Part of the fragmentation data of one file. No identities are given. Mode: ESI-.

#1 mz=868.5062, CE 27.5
61.9883,"1.00"

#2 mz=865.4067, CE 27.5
60.9931,"0.18"
88.9881,"1.00"
89.0244,"0.04"
775.4105,"0.03"

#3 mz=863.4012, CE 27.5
61.9883,"1.00"

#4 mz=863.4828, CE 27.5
71.0138,"0.09"
78.9859,"0.07"
79.9574,"0.15"
80.9652,"0.80"
82.9610,"0.03"
85.0294,"0.03"
87.0086,"0.03"
94.9808,"0.18"
96.9600,"0.02"
101.0245,"0.03"
106.9806,"0.03"
122.9756,"0.05"
125.0241,"0.04"
134.9756,"0.06"
136.9915,"0.02"
148.9910,"0.06"
152.9862,"0.07"
164.9864,"0.10"
206.9964,"0.03"
225.0073,"0.20"
255.2323,"0.02"
863.4817,"1.00"

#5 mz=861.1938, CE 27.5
60.9931,"0.19"
88.9881,"1.00"
255.0295,"0.04"
283.0247,"0.05"
284.0319,"0.04"
285.0404,"0.04"
609.1461,"0.14"
610.1463,"0.03"

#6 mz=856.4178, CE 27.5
61.9883,"1.00"

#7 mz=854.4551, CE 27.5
61.9883,"1.00"
277.2170,"0.02"

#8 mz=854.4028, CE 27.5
61.9883,"1.00"

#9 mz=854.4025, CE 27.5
61.9883,"1.00"

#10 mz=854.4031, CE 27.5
61.9883,"1.00"

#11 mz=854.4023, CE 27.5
61.9883,"1.00"

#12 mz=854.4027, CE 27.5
61.9883,"1.00"

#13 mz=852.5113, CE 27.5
61.9883,"1.00"

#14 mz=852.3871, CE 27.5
61.9883,"1.00"

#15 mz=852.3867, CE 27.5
61.9883,"1.00"

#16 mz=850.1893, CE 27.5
61.9883,"0.03"
71.0185,"0.02"
151.0038,"0.05"
178.9986,"0.03"
227.0349,"0.02"
243.0299,"0.03"
255.0317,"0.02"
271.0247,"0.56"
272.0284,"0.04"
299.0197,"1.00"
300.0261,"0.22"
301.0354,"0.22"
462.0804,"0.20"
463.0854,"0.05"
625.1426,"0.14"
626.1446,"0.02"
787.1937,"0.68"
788.1998,"0.14"

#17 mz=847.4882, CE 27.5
61.9882,"0.02"
71.0138,"0.11"
78.9859,"0.08"
79.9573,"0.21"
80.9652,"1.00"
85.0295,"0.04"
87.0088,"0.05"
94.9809,"0.21"
97.0295,"0.03"
101.0245,"0.02"
106.9808,"0.04"
122.9758,"0.07"
125.0243,"0.03"
134.9758,"0.08"
148.9916,"0.06"
152.9863,"0.07"
164.9863,"0.14"
206.9973,"0.03"
225.0074,"0.19"
537.2740,"0.02"
847.4872,"0.93"

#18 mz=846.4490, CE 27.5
61.9883,"1.00"
150.0422,"0.02"

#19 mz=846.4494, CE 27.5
61.9883,"1.00"
134.0473,"0.10"
711.3975,"0.02"

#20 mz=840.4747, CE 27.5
61.9883,"1.00"

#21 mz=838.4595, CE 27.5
61.9883,"1.00"

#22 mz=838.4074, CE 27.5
61.9883,"1.00"

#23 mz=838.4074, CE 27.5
61.9883,"1.00"

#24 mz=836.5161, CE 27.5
61.9883,"1.00"

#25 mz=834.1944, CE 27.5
61.9883,"1.00"
227.0347,"0.06"
255.0297,"0.22"
256.0331,"0.02"
283.0246,"0.30"
284.0322,"0.26"
285.0399,"0.27"
446.0847,"0.04"
609.1456,"0.69"
610.1498,"0.13"
771.2003,"0.05"

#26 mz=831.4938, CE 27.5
61.9883,"0.08"
63.9623,"0.02"
71.0138,"0.09"
73.0292,"0.02"
78.9859,"0.08"
79.9574,"0.24"
80.9652,"1.00"
85.0295,"0.03"
87.0088,"0.03"
94.9809,"0.22"
96.9597,"0.02"
101.0243,"0.02"
106.9807,"0.05"
122.9758,"0.08"
125.0243,"0.04"
134.9755,"0.06"
148.9917,"0.07"
152.9865,"0.10"
164.9862,"0.13"
206.9964,"0.02"
225.0073,"0.20"
255.2325,"0.02"
283.0490,"0.02"
831.4931,"0.93"

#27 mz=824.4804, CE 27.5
61.9883,"1.00"

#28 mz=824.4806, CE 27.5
61.9883,"1.00"

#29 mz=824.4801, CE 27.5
61.9883,"1.00"

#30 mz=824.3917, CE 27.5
61.9883,"1.00"

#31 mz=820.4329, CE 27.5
61.9883,"1.00"

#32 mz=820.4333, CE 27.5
61.9883,"1.00"

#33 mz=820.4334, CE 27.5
61.9883,"1.00"

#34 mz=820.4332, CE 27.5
61.9883,"1.00"

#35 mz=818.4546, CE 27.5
61.9883,"1.00"

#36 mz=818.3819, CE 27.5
61.9883,"1.00"

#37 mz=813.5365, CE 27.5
59.0138,"0.02"
71.0138,"0.02"
79.9574,"0.03"
96.9601,"0.67"
114.9343,"0.02"
125.0975,"0.03"
127.1127,"0.06"
139.1130,"0.04"
155.1071,"0.02"
171.1027,"0.28"
201.1133,"0.25"
293.2117,"0.02"
329.2331,"1.00"
330.2365,"0.09"

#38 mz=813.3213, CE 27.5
79.9574,"0.04"
96.9601,"1.00"

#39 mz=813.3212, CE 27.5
79.9574,"0.04"
96.9601,"1.00"

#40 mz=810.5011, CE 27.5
61.9883,"1.00"

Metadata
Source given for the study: Lycium chinense
Mass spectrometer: Q Exactive
Study: Reference metabolome of Lycium chinense, several tissues, redundant spectra removed
